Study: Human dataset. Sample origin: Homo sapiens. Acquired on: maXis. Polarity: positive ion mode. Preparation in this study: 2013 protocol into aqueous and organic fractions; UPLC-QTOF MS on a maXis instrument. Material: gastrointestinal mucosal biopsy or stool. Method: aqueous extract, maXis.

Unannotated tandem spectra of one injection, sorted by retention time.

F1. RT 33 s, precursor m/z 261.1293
96.042 (rel. 436)
98.979 (rel. 464)
103.048 (rel. 512)
120.078 (rel. 1273)
129.101 (rel. 436)
157.986 (rel. 595)
165.141 (rel. 450)
170.036 (rel. 561)
171.048 (rel. 436)
180.909 (rel. 415)
198.125 (rel. 436)
230.137 (rel. 505)
239.111 (rel. 450)
261.131 (rel. 10000)

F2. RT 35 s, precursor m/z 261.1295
96.080 (rel. 870)
101.042 (rel. 883)
108.043 (rel. 1002)
120.077 (rel. 1713)
136.037 (rel. 1067)
154.933 (rel. 896)
155.039 (rel. 948)
170.059 (rel. 844)
174.079 (rel. 936)
177.094 (rel. 1199)
197.030 (rel. 1423)
200.936 (rel. 936)
219.994 (rel. 909)
261.129 (rel. 10000)

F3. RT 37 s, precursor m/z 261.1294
102.037 (rel. 722)
110.069 (rel. 1078)
120.078 (rel. 684)
129.103 (rel. 1068)
140.106 (rel. 654)
151.087 (rel. 1155)
152.083 (rel. 731)
160.071 (rel. 645)
166.006 (rel. 635)
179.117 (rel. 722)
181.975 (rel. 751)
203.152 (rel. 693)
253.172 (rel. 886)
261.129 (rel. 10000)

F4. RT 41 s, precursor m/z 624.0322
331.952 (rel. 171)
393.969 (rel. 316)
395.966 (rel. 107)
413.975 (rel. 169)
415.970 (rel. 168)
455.985 (rel. 286)
457.979 (rel. 114)
475.992 (rel. 314)
477.988 (rel. 497)
540.004 (rel. 1296)
541.008 (rel. 140)
558.014 (rel. 406)
622.029 (rel. 10000)
624.032 (rel. 263)

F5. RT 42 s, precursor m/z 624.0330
289.941 (rel. 110)
331.952 (rel. 188)
351.959 (rel. 153)
393.968 (rel. 314)
413.974 (rel. 227)
415.971 (rel. 214)
455.985 (rel. 245)
475.992 (rel. 312)
477.987 (rel. 492)
540.005 (rel. 1049)
541.009 (rel. 206)
558.015 (rel. 444)
622.029 (rel. 10000)
624.032 (rel. 193)

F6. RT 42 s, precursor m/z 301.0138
107.059 (rel. 955)
108.067 (rel. 2452)
159.074 (rel. 781)
169.061 (rel. 823)
170.070 (rel. 745)
185.081 (rel. 4216)
186.088 (rel. 10000)
187.090 (rel. 1198)
204.031 (rel. 1818)
219.040 (rel. 757)
220.046 (rel. 839)
221.058 (rel. 5459)
222.059 (rel. 1102)
223.054 (rel. 2549)

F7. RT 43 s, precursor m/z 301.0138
107.059 (rel. 802)
108.066 (rel. 2026)
159.076 (rel. 465)
169.062 (rel. 866)
185.080 (rel. 5293)
186.088 (rel. 10000)
187.090 (rel. 795)
204.030 (rel. 1533)
205.035 (rel. 511)
206.027 (rel. 636)
219.044 (rel. 764)
221.057 (rel. 6431)
222.060 (rel. 580)
223.054 (rel. 1716)

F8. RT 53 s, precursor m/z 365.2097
129.100 (rel. 5908)
130.086 (rel. 2581)
141.101 (rel. 4067)
147.112 (rel. 5801)
157.096 (rel. 10000)
167.080 (rel. 2291)
169.095 (rel. 3533)
185.090 (rel. 4241)
185.163 (rel. 5044)
212.140 (rel. 2313)
262.138 (rel. 9927)
263.140 (rel. 2634)
284.123 (rel. 5977)
333.174 (rel. 4443)

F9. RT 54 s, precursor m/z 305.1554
148.041 (rel. 557)
172.071 (rel. 557)
185.082 (rel. 1312)
186.090 (rel. 1312)
187.062 (rel. 557)
187.095 (rel. 771)
188.071 (rel. 645)
206.025 (rel. 1177)
207.025 (rel. 764)
223.060 (rel. 844)
224.057 (rel. 1217)
254.128 (rel. 692)
286.784 (rel. 565)
305.156 (rel. 10000)

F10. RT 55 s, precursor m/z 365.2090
129.103 (rel. 5229)
130.085 (rel. 2484)
141.102 (rel. 4563)
147.111 (rel. 4045)
157.096 (rel. 10000)
169.097 (rel. 3123)
185.090 (rel. 4985)
185.163 (rel. 5400)
226.118 (rel. 2258)
245.110 (rel. 2371)
262.137 (rel. 7837)
284.122 (rel. 3857)
302.135 (rel. 2532)
333.176 (rel. 3406)

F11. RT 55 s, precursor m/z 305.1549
100.024 (rel. 532)
107.981 (rel. 499)
116.071 (rel. 492)
129.104 (rel. 499)
140.105 (rel. 564)
143.117 (rel. 794)
157.108 (rel. 505)
158.022 (rel. 545)
175.117 (rel. 591)
186.089 (rel. 1312)
205.043 (rel. 538)
223.055 (rel. 754)
286.118 (rel. 492)
305.156 (rel. 10000)

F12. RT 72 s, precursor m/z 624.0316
289.943 (rel. 139)
331.952 (rel. 230)
351.958 (rel. 118)
393.968 (rel. 365)
413.975 (rel. 214)
415.970 (rel. 226)
455.987 (rel. 252)
475.992 (rel. 259)
477.988 (rel. 597)
540.005 (rel. 1223)
541.007 (rel. 178)
558.016 (rel. 418)
622.029 (rel. 10000)
624.032 (rel. 211)

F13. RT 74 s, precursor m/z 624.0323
269.936 (rel. 133)
331.953 (rel. 227)
351.960 (rel. 125)
393.969 (rel. 388)
413.977 (rel. 209)
415.970 (rel. 192)
455.987 (rel. 308)
475.992 (rel. 301)
477.988 (rel. 532)
540.005 (rel. 1389)
541.008 (rel. 169)
558.014 (rel. 419)
622.029 (rel. 10000)
624.032 (rel. 258)

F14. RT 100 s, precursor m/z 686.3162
136.061 (rel. 2791)
152.056 (rel. 2051)
174.053 (rel. 1312)
184.097 (rel. 1427)
243.114 (rel. 1503)
244.165 (rel. 1898)
261.126 (rel. 10000)
262.130 (rel. 2712)
270.103 (rel. 1465)
348.071 (rel. 2280)
398.237 (rel. 7822)
399.242 (rel. 2203)
622.030 (rel. 1720)
686.316 (rel. 2561)

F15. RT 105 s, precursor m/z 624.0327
289.942 (rel. 137)
331.951 (rel. 193)
351.957 (rel. 133)
393.970 (rel. 340)
413.975 (rel. 241)
415.970 (rel. 170)
455.985 (rel. 280)
475.991 (rel. 340)
477.988 (rel. 492)
540.005 (rel. 1293)
541.007 (rel. 158)
558.015 (rel. 417)
622.029 (rel. 10000)
624.032 (rel. 250)

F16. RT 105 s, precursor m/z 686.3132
152.055 (rel. 1627)
155.081 (rel. 1713)
244.160 (rel. 2209)
261.124 (rel. 9263)
262.127 (rel. 2157)
263.130 (rel. 1627)
301.182 (rel. 5259)
348.068 (rel. 2003)
380.230 (rel. 3374)
398.238 (rel. 10000)
399.241 (rel. 4331)
622.024 (rel. 2089)
623.026 (rel. 2295)
686.313 (rel. 6523)

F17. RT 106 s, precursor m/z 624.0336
289.941 (rel. 163)
331.952 (rel. 250)
351.957 (rel. 164)
393.970 (rel. 356)
413.975 (rel. 238)
415.970 (rel. 225)
455.986 (rel. 288)
475.991 (rel. 338)
477.988 (rel. 533)
540.005 (rel. 1249)
541.008 (rel. 205)
558.014 (rel. 409)
622.029 (rel. 10000)
624.032 (rel. 227)

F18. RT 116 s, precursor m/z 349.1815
110.071 (rel. 1298)
120.995 (rel. 1423)
152.055 (rel. 1189)
162.072 (rel. 1279)
170.056 (rel. 1171)
187.073 (rel. 2162)
189.000 (rel. 1423)
225.118 (rel. 1388)
227.094 (rel. 1460)
259.233 (rel. 1207)
267.127 (rel. 1171)
312.074 (rel. 1370)
343.218 (rel. 1549)
349.181 (rel. 10000)

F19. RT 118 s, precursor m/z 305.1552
107.049 (rel. 578)
112.086 (rel. 673)
135.123 (rel. 1250)
141.101 (rel. 569)
143.084 (rel. 638)
183.107 (rel. 569)
184.135 (rel. 707)
189.049 (rel. 578)
194.070 (rel. 560)
228.847 (rel. 552)
247.884 (rel. 715)
258.884 (rel. 638)
263.001 (rel. 586)
305.155 (rel. 10000)

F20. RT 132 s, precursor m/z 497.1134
112.048 (rel. 3706)
135.029 (rel. 2461)
136.061 (rel. 8579)
152.056 (rel. 10000)
153.060 (rel. 2129)
162.066 (rel. 2698)
231.041 (rel. 2477)
288.038 (rel. 3992)
292.089 (rel. 3296)
306.045 (rel. 2003)
348.070 (rel. 3738)
386.017 (rel. 2113)
428.039 (rel. 2318)
437.145 (rel. 2318)

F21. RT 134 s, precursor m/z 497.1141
112.052 (rel. 1638)
114.036 (rel. 1848)
135.031 (rel. 1681)
136.061 (rel. 10000)
152.055 (rel. 9424)
153.055 (rel. 1947)
162.065 (rel. 1975)
176.995 (rel. 1848)
177.032 (rel. 2157)
184.095 (rel. 1653)
231.041 (rel. 2087)
246.077 (rel. 2101)
293.095 (rel. 2241)
348.067 (rel. 2283)

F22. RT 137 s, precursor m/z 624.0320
289.942 (rel. 118)
331.952 (rel. 169)
351.957 (rel. 135)
393.969 (rel. 340)
413.974 (rel. 210)
415.970 (rel. 268)
455.984 (rel. 267)
475.993 (rel. 312)
477.987 (rel. 539)
540.005 (rel. 1318)
541.008 (rel. 199)
558.016 (rel. 354)
622.029 (rel. 10000)
624.031 (rel. 259)

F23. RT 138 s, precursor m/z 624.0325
331.952 (rel. 150)
393.968 (rel. 276)
413.975 (rel. 216)
415.973 (rel. 202)
455.985 (rel. 219)
475.992 (rel. 281)
477.988 (rel. 447)
540.004 (rel. 1149)
541.007 (rel. 185)
558.013 (rel. 405)
622.029 (rel. 10000)
624.034 (rel. 185)

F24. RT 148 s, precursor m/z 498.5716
112.048 (rel. 2292)
135.029 (rel. 1871)
136.060 (rel. 5513)
152.055 (rel. 10000)
156.078 (rel. 1177)
159.072 (rel. 1263)
162.064 (rel. 1537)
171.147 (rel. 1549)
244.135 (rel. 1450)
288.032 (rel. 1438)
306.041 (rel. 2615)
348.063 (rel. 1438)
367.999 (rel. 1710)
428.036 (rel. 1152)

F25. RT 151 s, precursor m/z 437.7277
110.070 (rel. 3152)
126.054 (rel. 5210)
129.102 (rel. 3633)
130.083 (rel. 3850)
136.059 (rel. 3303)
171.073 (rel. 2888)
185.091 (rel. 3281)
199.069 (rel. 3809)
201.120 (rel. 3152)
203.065 (rel. 3259)
226.153 (rel. 3086)
244.164 (rel. 10000)
272.090 (rel. 3391)
310.160 (rel. 2954)

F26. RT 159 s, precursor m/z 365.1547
111.070 (rel. 1553)
116.071 (rel. 1836)
129.100 (rel. 1920)
130.050 (rel. 1903)
130.086 (rel. 1686)
169.136 (rel. 1503)
185.090 (rel. 1503)
189.040 (rel. 2137)
201.121 (rel. 2522)
237.133 (rel. 1670)
254.150 (rel. 1736)
305.152 (rel. 1820)
363.159 (rel. 2220)
365.153 (rel. 10000)

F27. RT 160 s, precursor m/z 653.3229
110.069 (rel. 2920)
120.081 (rel. 2852)
121.080 (rel. 1447)
129.099 (rel. 2742)
152.055 (rel. 2617)
158.093 (rel. 2742)
175.118 (rel. 3030)
195.088 (rel. 1929)
235.115 (rel. 1350)
280.098 (rel. 1377)
312.050 (rel. 1433)
314.139 (rel. 1350)
507.264 (rel. 1433)
653.325 (rel. 10000)

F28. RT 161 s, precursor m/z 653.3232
110.072 (rel. 6143)
112.050 (rel. 1740)
120.080 (rel. 2351)
127.080 (rel. 1661)
129.100 (rel. 4014)
135.030 (rel. 1740)
152.055 (rel. 2961)
156.072 (rel. 2429)
259.105 (rel. 3809)
303.046 (rel. 1724)
321.163 (rel. 1709)
370.189 (rel. 1803)
641.316 (rel. 1693)
653.324 (rel. 10000)

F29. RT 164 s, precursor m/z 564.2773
110.070 (rel. 6626)
112.047 (rel. 2749)
116.072 (rel. 2771)
129.101 (rel. 10000)
155.079 (rel. 3438)
156.076 (rel. 2542)
173.127 (rel. 2625)
175.087 (rel. 3208)
183.148 (rel. 3896)
184.097 (rel. 2646)
240.133 (rel. 3813)
259.087 (rel. 2458)
323.209 (rel. 2854)
371.142 (rel. 2791)

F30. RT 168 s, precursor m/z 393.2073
111.093 (rel. 783)
120.082 (rel. 1058)
129.101 (rel. 1863)
136.071 (rel. 1383)
147.114 (rel. 748)
158.091 (rel. 748)
167.120 (rel. 939)
169.145 (rel. 889)
171.073 (rel. 734)
223.074 (rel. 812)
237.133 (rel. 741)
243.085 (rel. 741)
331.177 (rel. 804)
393.208 (rel. 10000)

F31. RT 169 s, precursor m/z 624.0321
289.943 (rel. 103)
331.951 (rel. 212)
393.967 (rel. 306)
413.975 (rel. 216)
415.971 (rel. 149)
455.986 (rel. 278)
475.991 (rel. 362)
477.988 (rel. 531)
540.005 (rel. 1475)
541.006 (rel. 142)
558.016 (rel. 379)
622.029 (rel. 10000)
624.032 (rel. 255)

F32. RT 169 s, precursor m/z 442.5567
102.054 (rel. 2266)
110.070 (rel. 10000)
120.080 (rel. 3032)
129.100 (rel. 5361)
136.065 (rel. 1692)
136.073 (rel. 1925)
147.112 (rel. 1893)
152.054 (rel. 1947)
167.117 (rel. 1776)
225.096 (rel. 1968)
257.141 (rel. 1830)
269.117 (rel. 1893)
382.151 (rel. 1841)
400.164 (rel. 2181)

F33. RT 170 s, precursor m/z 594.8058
110.070 (rel. 10000)
127.086 (rel. 2410)
129.101 (rel. 4629)
155.081 (rel. 5200)
156.074 (rel. 4194)
185.052 (rel. 2771)
194.077 (rel. 2429)
195.085 (rel. 3853)
195.110 (rel. 3149)
287.162 (rel. 2448)
321.160 (rel. 3853)
349.157 (rel. 2561)
361.198 (rel. 2656)
522.286 (rel. 2448)

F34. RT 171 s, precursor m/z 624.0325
289.941 (rel. 152)
331.952 (rel. 217)
393.969 (rel. 282)
413.975 (rel. 167)
415.970 (rel. 202)
455.985 (rel. 261)
457.981 (rel. 106)
475.992 (rel. 217)
477.987 (rel. 518)
540.004 (rel. 1215)
541.006 (rel. 159)
558.016 (rel. 482)
622.029 (rel. 10000)
624.033 (rel. 250)

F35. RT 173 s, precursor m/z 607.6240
102.053 (rel. 4868)
110.071 (rel. 9595)
126.053 (rel. 4929)
129.101 (rel. 8887)
136.062 (rel. 4563)
155.080 (rel. 5435)
156.076 (rel. 4788)
171.074 (rel. 7930)
189.085 (rel. 9312)
199.068 (rel. 6572)
217.081 (rel. 10000)
239.151 (rel. 5215)
240.134 (rel. 9717)
472.249 (rel. 5620)

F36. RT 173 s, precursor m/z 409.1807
102.055 (rel. 2040)
110.070 (rel. 3157)
112.086 (rel. 2944)
120.078 (rel. 3208)
129.103 (rel. 7251)
136.073 (rel. 4111)
143.115 (rel. 1924)
156.101 (rel. 2269)
171.112 (rel. 1661)
187.108 (rel. 3782)
237.141 (rel. 2729)
401.732 (rel. 1694)
407.188 (rel. 2073)
409.184 (rel. 10000)

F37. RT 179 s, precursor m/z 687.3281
110.071 (rel. 6006)
136.061 (rel. 2220)
156.077 (rel. 2979)
167.113 (rel. 1927)
181.110 (rel. 4888)
186.124 (rel. 1893)
195.108 (rel. 1807)
209.100 (rel. 10000)
223.080 (rel. 1893)
280.136 (rel. 2323)
293.141 (rel. 1910)
361.190 (rel. 2117)
528.230 (rel. 2238)
687.324 (rel. 1893)

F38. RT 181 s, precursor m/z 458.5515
110.069 (rel. 3821)
129.101 (rel. 5762)
136.075 (rel. 7109)
171.077 (rel. 3784)
175.117 (rel. 2681)
183.110 (rel. 2776)
201.085 (rel. 2832)
201.124 (rel. 6694)
209.103 (rel. 10000)
213.087 (rel. 3669)
215.140 (rel. 3518)
217.105 (rel. 2795)
227.105 (rel. 2585)
271.179 (rel. 2566)

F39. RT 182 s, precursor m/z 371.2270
120.079 (rel. 2048)
129.063 (rel. 1593)
129.102 (rel. 2183)
130.049 (rel. 2275)
133.086 (rel. 10000)
136.077 (rel. 1768)
159.090 (rel. 1580)
177.111 (rel. 4646)
178.114 (rel. 1445)
179.112 (rel. 1954)
186.077 (rel. 2249)
253.168 (rel. 2169)
270.191 (rel. 1981)
294.189 (rel. 1512)

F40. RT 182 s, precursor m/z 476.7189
110.070 (rel. 9014)
120.080 (rel. 3489)
127.086 (rel. 4741)
129.100 (rel. 6191)
136.074 (rel. 4507)
155.081 (rel. 3972)
156.076 (rel. 9644)
173.124 (rel. 5884)
201.118 (rel. 3506)
229.112 (rel. 3972)
261.126 (rel. 3577)
310.150 (rel. 7515)
367.171 (rel. 6440)
464.223 (rel. 10000)

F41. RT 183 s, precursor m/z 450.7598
110.070 (rel. 5723)
120.078 (rel. 2998)
129.101 (rel. 10000)
136.077 (rel. 4333)
158.091 (rel. 2595)
183.079 (rel. 3381)
183.114 (rel. 3674)
186.087 (rel. 3254)
187.105 (rel. 2705)
199.106 (rel. 2595)
201.122 (rel. 2742)
208.108 (rel. 2615)
217.079 (rel. 2815)
283.139 (rel. 2815)

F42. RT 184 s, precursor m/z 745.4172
110.070 (rel. 5259)
146.063 (rel. 973)
155.078 (rel. 1271)
156.076 (rel. 2158)
167.092 (rel. 1165)
195.114 (rel. 952)
213.095 (rel. 893)
223.082 (rel. 1116)
225.124 (rel. 989)
253.162 (rel. 1249)
310.150 (rel. 1903)
399.235 (rel. 1132)
407.197 (rel. 1202)
745.417 (rel. 10000)

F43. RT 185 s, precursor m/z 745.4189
110.070 (rel. 4062)
127.084 (rel. 1082)
146.062 (rel. 1448)
155.080 (rel. 930)
156.074 (rel. 1926)
174.057 (rel. 1212)
201.123 (rel. 997)
252.133 (rel. 1346)
253.164 (rel. 890)
310.148 (rel. 1025)
361.198 (rel. 958)
382.205 (rel. 980)
407.207 (rel. 1036)
745.419 (rel. 10000)

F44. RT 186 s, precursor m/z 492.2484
102.052 (rel. 3196)
110.071 (rel. 6235)
120.078 (rel. 3413)
129.101 (rel. 10000)
136.071 (rel. 4180)
152.056 (rel. 3174)
155.084 (rel. 4377)
173.090 (rel. 3325)
189.064 (rel. 3457)
191.102 (rel. 5054)
197.123 (rel. 3259)
201.121 (rel. 5054)
217.080 (rel. 4399)
240.133 (rel. 3809)

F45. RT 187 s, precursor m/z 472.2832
110.070 (rel. 9199)
120.079 (rel. 6543)
126.055 (rel. 6357)
127.086 (rel. 7471)
129.101 (rel. 9229)
155.080 (rel. 10000)
169.131 (rel. 8579)
175.117 (rel. 7471)
195.114 (rel. 5986)
198.133 (rel. 6050)
277.174 (rel. 6636)
313.196 (rel. 8979)
325.699 (rel. 6450)
456.293 (rel. 6943)

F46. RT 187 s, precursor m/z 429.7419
110.072 (rel. 2964)
116.071 (rel. 3108)
120.080 (rel. 4048)
129.100 (rel. 10000)
152.057 (rel. 3760)
155.081 (rel. 2988)
169.094 (rel. 3108)
171.080 (rel. 2939)
173.128 (rel. 3735)
175.117 (rel. 3423)
201.121 (rel. 5757)
231.041 (rel. 2722)
285.131 (rel. 3132)
297.153 (rel. 2676)

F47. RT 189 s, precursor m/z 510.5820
101.068 (rel. 3118)
110.071 (rel. 8862)
129.103 (rel. 4807)
136.075 (rel. 10000)
152.056 (rel. 3857)
155.079 (rel. 3083)
173.091 (rel. 2627)
173.124 (rel. 2744)
175.117 (rel. 4924)
201.086 (rel. 3577)
304.156 (rel. 3423)
337.197 (rel. 4092)
417.246 (rel. 3188)
488.280 (rel. 3740)

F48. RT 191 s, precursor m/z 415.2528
110.072 (rel. 3740)
120.080 (rel. 2307)
129.100 (rel. 7114)
133.060 (rel. 4338)
133.085 (rel. 10000)
136.075 (rel. 4443)
137.073 (rel. 2372)
141.061 (rel. 2693)
159.092 (rel. 2563)
177.109 (rel. 4851)
183.142 (rel. 3076)
217.079 (rel. 2372)
240.133 (rel. 2671)
415.255 (rel. 2522)

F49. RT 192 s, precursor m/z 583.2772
102.054 (rel. 6616)
129.065 (rel. 3452)
129.100 (rel. 3757)
136.075 (rel. 10000)
175.119 (rel. 3481)
187.070 (rel. 3391)
201.084 (rel. 3511)
230.111 (rel. 2959)
247.108 (rel. 2939)
258.106 (rel. 5654)
265.118 (rel. 2979)
275.102 (rel. 2527)
304.162 (rel. 2468)
488.281 (rel. 4011)

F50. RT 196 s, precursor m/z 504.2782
102.054 (rel. 3220)
110.069 (rel. 3789)
120.078 (rel. 4927)
129.065 (rel. 2666)
129.100 (rel. 10000)
132.083 (rel. 2651)
136.073 (rel. 8359)
173.092 (rel. 2603)
201.122 (rel. 4651)
207.111 (rel. 3057)
213.085 (rel. 2683)
229.120 (rel. 2910)
245.108 (rel. 3772)
437.238 (rel. 3611)

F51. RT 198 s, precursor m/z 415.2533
120.081 (rel. 2600)
129.101 (rel. 2830)
133.085 (rel. 10000)
136.074 (rel. 2610)
156.077 (rel. 1770)
159.111 (rel. 2520)
177.110 (rel. 2561)
181.057 (rel. 1260)
189.081 (rel. 1220)
201.121 (rel. 1530)
206.095 (rel. 1230)
270.148 (rel. 1700)
316.114 (rel. 1610)
415.249 (rel. 1290)

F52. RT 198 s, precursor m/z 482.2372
110.070 (rel. 5933)
129.102 (rel. 3525)
130.062 (rel. 1379)
132.078 (rel. 1885)
136.074 (rel. 7417)
147.076 (rel. 3289)
159.090 (rel. 10000)
160.093 (rel. 1816)
170.058 (rel. 1440)
187.083 (rel. 2537)
209.102 (rel. 2338)
227.101 (rel. 1471)
248.114 (rel. 1877)
266.120 (rel. 1456)

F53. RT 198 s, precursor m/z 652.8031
110.070 (rel. 2759)
129.101 (rel. 10000)
136.074 (rel. 2134)
152.055 (rel. 4177)
155.084 (rel. 2957)
167.090 (rel. 2119)
169.099 (rel. 2896)
173.091 (rel. 2211)
201.121 (rel. 3035)
226.115 (rel. 3643)
240.134 (rel. 2791)
258.146 (rel. 2394)
276.151 (rel. 2042)
288.118 (rel. 2272)

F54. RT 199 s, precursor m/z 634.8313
110.070 (rel. 2252)
129.101 (rel. 3564)
143.115 (rel. 2299)
144.063 (rel. 1646)
159.075 (rel. 5317)
171.074 (rel. 2352)
185.090 (rel. 1572)
187.070 (rel. 10000)
189.086 (rel. 2524)
199.070 (rel. 1873)
217.080 (rel. 2944)
258.106 (rel. 5132)
268.093 (rel. 1519)
286.101 (rel. 1713)

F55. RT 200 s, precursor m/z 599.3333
110.069 (rel. 6787)
120.081 (rel. 4114)
127.083 (rel. 4626)
129.101 (rel. 10000)
169.094 (rel. 4807)
171.112 (rel. 3677)
173.129 (rel. 3906)
189.084 (rel. 4602)
195.087 (rel. 4602)
199.105 (rel. 4114)
201.120 (rel. 3625)
227.065 (rel. 3367)
282.143 (rel. 4448)
288.146 (rel. 3342)

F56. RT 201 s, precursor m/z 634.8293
110.072 (rel. 3308)
129.100 (rel. 8125)
136.062 (rel. 3828)
143.119 (rel. 4163)
152.054 (rel. 3550)
159.076 (rel. 10000)
169.097 (rel. 2974)
175.117 (rel. 3030)
187.070 (rel. 9463)
189.087 (rel. 3215)
217.078 (rel. 3960)
240.093 (rel. 3848)
258.105 (rel. 6987)
286.138 (rel. 2659)

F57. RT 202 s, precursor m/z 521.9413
101.071 (rel. 3960)
120.080 (rel. 4146)
129.101 (rel. 7124)
136.074 (rel. 10000)
169.132 (rel. 3848)
172.107 (rel. 3174)
186.123 (rel. 3586)
201.122 (rel. 4744)
226.153 (rel. 3530)
257.158 (rel. 3792)
258.143 (rel. 6899)
275.170 (rel. 2969)
321.666 (rel. 3352)
330.670 (rel. 3633)

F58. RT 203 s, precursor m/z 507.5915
110.070 (rel. 4761)
129.101 (rel. 10000)
144.064 (rel. 3015)
152.056 (rel. 3838)
155.080 (rel. 4827)
159.079 (rel. 3213)
173.090 (rel. 7627)
175.118 (rel. 2734)
183.148 (rel. 3032)
201.083 (rel. 2849)
201.121 (rel. 2883)
226.153 (rel. 5830)
233.126 (rel. 5454)
251.099 (rel. 2769)

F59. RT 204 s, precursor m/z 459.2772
110.071 (rel. 3914)
129.102 (rel. 10000)
130.084 (rel. 3655)
133.085 (rel. 8052)
136.076 (rel. 5215)
146.062 (rel. 3506)
147.111 (rel. 3154)
174.056 (rel. 2913)
177.111 (rel. 5771)
183.113 (rel. 3728)
197.126 (rel. 2820)
201.121 (rel. 5879)
214.029 (rel. 5229)
349.170 (rel. 2913)

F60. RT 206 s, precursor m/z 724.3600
120.078 (rel. 4207)
129.102 (rel. 8164)
156.009 (rel. 1610)
186.122 (rel. 4355)
245.072 (rel. 1986)
260.196 (rel. 1580)
283.176 (rel. 10000)
284.179 (rel. 1423)
317.215 (rel. 2400)
414.269 (rel. 4988)
415.270 (rel. 2424)
721.428 (rel. 1869)
722.426 (rel. 2729)
724.362 (rel. 5708)

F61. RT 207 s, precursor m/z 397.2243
110.070 (rel. 3875)
120.080 (rel. 10000)
129.101 (rel. 8491)
130.088 (rel. 4380)
136.074 (rel. 2903)
147.111 (rel. 6943)
171.111 (rel. 6167)
173.127 (rel. 4380)
181.095 (rel. 4578)
185.092 (rel. 3057)
199.104 (rel. 4163)
207.110 (rel. 7285)
248.159 (rel. 8369)
349.207 (rel. 5259)

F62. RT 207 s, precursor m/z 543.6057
127.047 (rel. 2700)
129.099 (rel. 5669)
173.051 (rel. 2441)
185.088 (rel. 2627)
201.118 (rel. 3367)
213.082 (rel. 7388)
226.150 (rel. 10000)
227.152 (rel. 1860)
240.128 (rel. 2013)
246.175 (rel. 2693)
284.118 (rel. 8501)
303.104 (rel. 2151)
325.216 (rel. 2053)
471.319 (rel. 4343)

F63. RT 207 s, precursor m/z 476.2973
110.068 (rel. 3047)
120.078 (rel. 1898)
129.098 (rel. 2800)
133.082 (rel. 10000)
136.072 (rel. 4453)
159.087 (rel. 3694)
170.055 (rel. 2413)
175.114 (rel. 3181)
177.107 (rel. 3743)
214.027 (rel. 5435)
227.098 (rel. 1788)
269.119 (rel. 2286)
287.127 (rel. 1709)
459.272 (rel. 2009)

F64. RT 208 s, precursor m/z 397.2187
120.078 (rel. 10000)
129.099 (rel. 6206)
130.083 (rel. 3699)
147.109 (rel. 5093)
171.108 (rel. 5703)
173.123 (rel. 3931)
181.093 (rel. 4956)
201.120 (rel. 2213)
207.110 (rel. 3999)
230.145 (rel. 2844)
248.154 (rel. 7822)
282.139 (rel. 2137)
349.201 (rel. 2817)
359.183 (rel. 2673)

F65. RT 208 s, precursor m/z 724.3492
110.069 (rel. 2108)
120.077 (rel. 3594)
129.099 (rel. 8770)
147.110 (rel. 2313)
186.121 (rel. 5669)
226.113 (rel. 1873)
260.192 (rel. 4534)
283.170 (rel. 10000)
284.171 (rel. 2222)
301.178 (rel. 2180)
414.264 (rel. 7861)
529.237 (rel. 1935)
600.259 (rel. 1965)
724.352 (rel. 7554)

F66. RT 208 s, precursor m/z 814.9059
213.083 (rel. 2720)
226.151 (rel. 4158)
284.118 (rel. 4673)
286.133 (rel. 6875)
343.116 (rel. 2803)
355.152 (rel. 3005)
373.164 (rel. 6245)
456.199 (rel. 4133)
471.318 (rel. 10000)
578.299 (rel. 6489)
578.803 (rel. 2903)
629.327 (rel. 2971)
642.380 (rel. 4023)
814.912 (rel. 5361)

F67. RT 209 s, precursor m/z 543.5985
116.066 (rel. 1584)
127.045 (rel. 3079)
129.097 (rel. 4673)
145.054 (rel. 1638)
147.108 (rel. 2290)
173.049 (rel. 1736)
185.086 (rel. 3076)
201.116 (rel. 2737)
213.079 (rel. 9658)
226.147 (rel. 10000)
246.172 (rel. 2186)
284.114 (rel. 7607)
325.211 (rel. 2133)
471.312 (rel. 3525)

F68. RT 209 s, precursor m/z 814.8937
129.096 (rel. 6709)
183.105 (rel. 5571)
213.078 (rel. 8242)
226.145 (rel. 10000)
284.112 (rel. 8560)
286.130 (rel. 8281)
355.147 (rel. 8413)
456.192 (rel. 8970)
471.312 (rel. 7998)
578.297 (rel. 7998)
578.791 (rel. 6709)
642.374 (rel. 5664)
773.410 (rel. 7607)
814.896 (rel. 9722)

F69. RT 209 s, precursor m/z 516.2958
115.080 (rel. 736)
129.098 (rel. 1029)
141.095 (rel. 634)
175.111 (rel. 1483)
197.121 (rel. 954)
215.132 (rel. 785)
225.114 (rel. 1290)
253.158 (rel. 1261)
257.151 (rel. 1812)
271.166 (rel. 930)
399.223 (rel. 1760)
417.232 (rel. 7168)
418.233 (rel. 1825)
516.296 (rel. 10000)

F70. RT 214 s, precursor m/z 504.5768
102.052 (rel. 2766)
104.051 (rel. 1185)
129.099 (rel. 10000)
136.072 (rel. 1960)
147.109 (rel. 2089)
171.072 (rel. 2544)
199.068 (rel. 1484)
219.073 (rel. 2339)
230.145 (rel. 2045)
245.070 (rel. 2654)
250.112 (rel. 1604)
261.087 (rel. 1110)
310.168 (rel. 1716)
424.210 (rel. 1193)

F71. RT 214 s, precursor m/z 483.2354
110.067 (rel. 3003)
120.078 (rel. 7954)
129.099 (rel. 10000)
175.114 (rel. 1820)
181.058 (rel. 3174)
186.119 (rel. 6162)
217.077 (rel. 3049)
260.191 (rel. 1794)
268.133 (rel. 2048)
283.169 (rel. 2925)
285.161 (rel. 1619)
317.212 (rel. 1685)
414.264 (rel. 3608)
481.251 (rel. 9712)

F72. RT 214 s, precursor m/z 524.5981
110.069 (rel. 2432)
120.078 (rel. 1649)
129.099 (rel. 7524)
141.099 (rel. 2158)
155.078 (rel. 1642)
167.080 (rel. 1611)
169.093 (rel. 1732)
185.087 (rel. 1642)
201.118 (rel. 10000)
213.082 (rel. 6216)
226.151 (rel. 5776)
284.115 (rel. 3860)
325.217 (rel. 1656)
471.315 (rel. 1642)

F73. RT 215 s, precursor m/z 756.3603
129.099 (rel. 10000)
130.103 (rel. 2063)
155.078 (rel. 1705)
156.005 (rel. 1898)
226.112 (rel. 3452)
243.091 (rel. 2173)
244.161 (rel. 2091)
245.074 (rel. 4375)
258.142 (rel. 2242)
261.087 (rel. 2284)
288.150 (rel. 1733)
358.116 (rel. 2876)
552.304 (rel. 2394)
756.361 (rel. 4868)

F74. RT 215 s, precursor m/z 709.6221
102.051 (rel. 1004)
106.045 (rel. 1068)
129.097 (rel. 10000)
183.142 (rel. 885)
185.084 (rel. 1208)
213.079 (rel. 1880)
216.126 (rel. 1201)
217.073 (rel. 1140)
226.110 (rel. 3159)
240.124 (rel. 2236)
244.119 (rel. 1407)
258.098 (rel. 920)
313.175 (rel. 833)
585.228 (rel. 1194)

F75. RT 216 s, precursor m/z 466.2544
110.066 (rel. 3518)
120.075 (rel. 5283)
127.083 (rel. 2389)
129.097 (rel. 10000)
155.073 (rel. 2756)
201.079 (rel. 2258)
201.115 (rel. 9771)
204.128 (rel. 2396)
213.079 (rel. 2742)
226.108 (rel. 4402)
226.145 (rel. 3909)
235.100 (rel. 2112)
283.163 (rel. 2566)
315.154 (rel. 4771)

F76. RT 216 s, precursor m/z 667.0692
129.097 (rel. 7524)
143.112 (rel. 3689)
159.069 (rel. 2637)
187.064 (rel. 2979)
189.079 (rel. 3684)
199.063 (rel. 1886)
217.073 (rel. 3210)
227.057 (rel. 10000)
245.067 (rel. 4189)
258.098 (rel. 3000)
286.092 (rel. 2827)
288.107 (rel. 2986)
316.102 (rel. 7822)
387.136 (rel. 3215)

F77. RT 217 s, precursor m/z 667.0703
129.097 (rel. 8335)
143.112 (rel. 3940)
159.070 (rel. 2440)
187.064 (rel. 3389)
189.079 (rel. 2820)
217.073 (rel. 2698)
227.057 (rel. 10000)
240.124 (rel. 2118)
245.067 (rel. 4268)
258.098 (rel. 3169)
286.092 (rel. 2478)
288.108 (rel. 2896)
316.102 (rel. 8306)
387.137 (rel. 3025)

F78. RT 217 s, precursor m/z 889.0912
129.096 (rel. 852)
187.064 (rel. 540)
217.071 (rel. 601)
227.056 (rel. 3086)
245.066 (rel. 2225)
258.097 (rel. 627)
288.108 (rel. 2393)
298.090 (rel. 674)
316.102 (rel. 10000)
317.103 (rel. 1224)
387.137 (rel. 6069)
388.138 (rel. 1514)
486.201 (rel. 1013)
889.093 (rel. 753)

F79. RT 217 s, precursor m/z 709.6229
102.050 (rel. 1016)
106.046 (rel. 1053)
129.097 (rel. 10000)
183.142 (rel. 820)
213.079 (rel. 1689)
216.126 (rel. 905)
217.074 (rel. 1055)
226.110 (rel. 2228)
240.125 (rel. 2084)
244.119 (rel. 1688)
313.176 (rel. 779)
344.115 (rel. 828)
544.187 (rel. 767)
585.230 (rel. 903)

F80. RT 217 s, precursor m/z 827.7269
129.097 (rel. 10000)
130.100 (rel. 742)
183.142 (rel. 1157)
187.064 (rel. 721)
209.085 (rel. 768)
213.078 (rel. 1783)
216.128 (rel. 798)
217.074 (rel. 767)
226.110 (rel. 2922)
240.124 (rel. 1448)
244.120 (rel. 1941)
313.174 (rel. 1106)
344.114 (rel. 829)
544.186 (rel. 817)

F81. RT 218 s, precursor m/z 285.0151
92.048 (rel. 1198)
108.042 (rel. 10000)
109.046 (rel. 704)
130.013 (rel. 1733)
156.007 (rel. 8389)
157.009 (rel. 905)
180.076 (rel. 1161)
198.033 (rel. 5327)
199.041 (rel. 4382)
212.048 (rel. 2419)
213.056 (rel. 2048)
216.042 (rel. 2386)
239.071 (rel. 2252)
256.072 (rel. 1059)

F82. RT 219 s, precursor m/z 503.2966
110.069 (rel. 3054)
129.101 (rel. 8389)
133.083 (rel. 10000)
141.099 (rel. 3054)
147.108 (rel. 2966)
157.095 (rel. 4546)
159.088 (rel. 3159)
167.078 (rel. 3652)
185.161 (rel. 5796)
187.141 (rel. 3428)
188.066 (rel. 7319)
205.094 (rel. 3337)
226.115 (rel. 3010)
315.157 (rel. 3145)

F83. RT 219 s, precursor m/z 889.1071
112.053 (rel. 1322)
129.101 (rel. 3875)
143.114 (rel. 1644)
189.083 (rel. 1356)
205.082 (rel. 1494)
217.075 (rel. 1702)
227.061 (rel. 2150)
245.072 (rel. 3000)
298.105 (rel. 2426)
304.111 (rel. 1575)
316.107 (rel. 10000)
317.110 (rel. 2368)
387.143 (rel. 5161)
388.144 (rel. 2460)

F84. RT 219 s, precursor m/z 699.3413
129.099 (rel. 4724)
143.114 (rel. 1710)
175.116 (rel. 2158)
227.060 (rel. 2634)
243.127 (rel. 1115)
245.072 (rel. 1879)
245.116 (rel. 2881)
258.105 (rel. 1129)
286.099 (rel. 1710)
288.113 (rel. 1486)
289.076 (rel. 1289)
316.109 (rel. 3342)
409.211 (rel. 2622)
697.286 (rel. 10000)

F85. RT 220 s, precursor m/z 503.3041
110.072 (rel. 4788)
127.086 (rel. 3748)
129.101 (rel. 8262)
130.065 (rel. 2676)
133.084 (rel. 6406)
136.073 (rel. 4668)
147.111 (rel. 2693)
159.090 (rel. 10000)
173.092 (rel. 3169)
183.110 (rel. 2539)
185.129 (rel. 2488)
185.163 (rel. 3542)
187.143 (rel. 2505)
226.118 (rel. 4565)

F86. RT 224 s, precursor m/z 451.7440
102.055 (rel. 2705)
110.070 (rel. 4800)
120.078 (rel. 4939)
129.101 (rel. 10000)
152.054 (rel. 3613)
167.080 (rel. 3997)
171.112 (rel. 3386)
185.122 (rel. 2722)
213.083 (rel. 3962)
226.117 (rel. 4763)
226.150 (rel. 3176)
244.126 (rel. 3210)
253.090 (rel. 3438)
361.205 (rel. 2756)

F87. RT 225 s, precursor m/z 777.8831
133.060 (rel. 2542)
143.116 (rel. 1990)
159.076 (rel. 1433)
187.069 (rel. 2079)
189.086 (rel. 1127)
217.080 (rel. 1031)
227.065 (rel. 6055)
244.091 (rel. 1893)
245.076 (rel. 3713)
258.107 (rel. 1317)
288.118 (rel. 2639)
316.112 (rel. 10000)
317.116 (rel. 1467)
387.150 (rel. 4006)

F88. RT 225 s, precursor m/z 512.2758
102.056 (rel. 1410)
110.070 (rel. 2179)
129.101 (rel. 10000)
136.076 (rel. 1447)
141.105 (rel. 1592)
152.056 (rel. 1510)
155.080 (rel. 1664)
156.073 (rel. 1401)
167.079 (rel. 2423)
171.076 (rel. 1375)
171.116 (rel. 1410)
200.138 (rel. 1338)
201.123 (rel. 2296)
217.082 (rel. 1329)

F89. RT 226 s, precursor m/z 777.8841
102.054 (rel. 1562)
129.102 (rel. 2424)
133.060 (rel. 4258)
143.117 (rel. 2118)
187.069 (rel. 2227)
189.086 (rel. 2256)
217.081 (rel. 1528)
227.065 (rel. 8843)
244.091 (rel. 2898)
245.076 (rel. 3865)
258.107 (rel. 1964)
288.117 (rel. 2642)
316.112 (rel. 10000)
387.149 (rel. 3730)

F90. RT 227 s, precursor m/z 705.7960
102.055 (rel. 1115)
120.080 (rel. 1923)
129.101 (rel. 10000)
130.104 (rel. 951)
159.075 (rel. 996)
187.070 (rel. 1068)
207.111 (rel. 2515)
213.086 (rel. 2039)
215.137 (rel. 1320)
226.117 (rel. 2798)
240.133 (rel. 1093)
244.128 (rel. 3215)
530.190 (rel. 1365)
569.256 (rel. 2856)

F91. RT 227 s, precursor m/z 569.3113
120.078 (rel. 271)
129.100 (rel. 1021)
155.080 (rel. 246)
169.096 (rel. 208)
183.147 (rel. 217)
187.106 (rel. 234)
199.107 (rel. 153)
201.123 (rel. 245)
211.146 (rel. 175)
226.154 (rel. 153)
230.112 (rel. 189)
235.108 (rel. 157)
240.129 (rel. 174)
569.312 (rel. 10000)
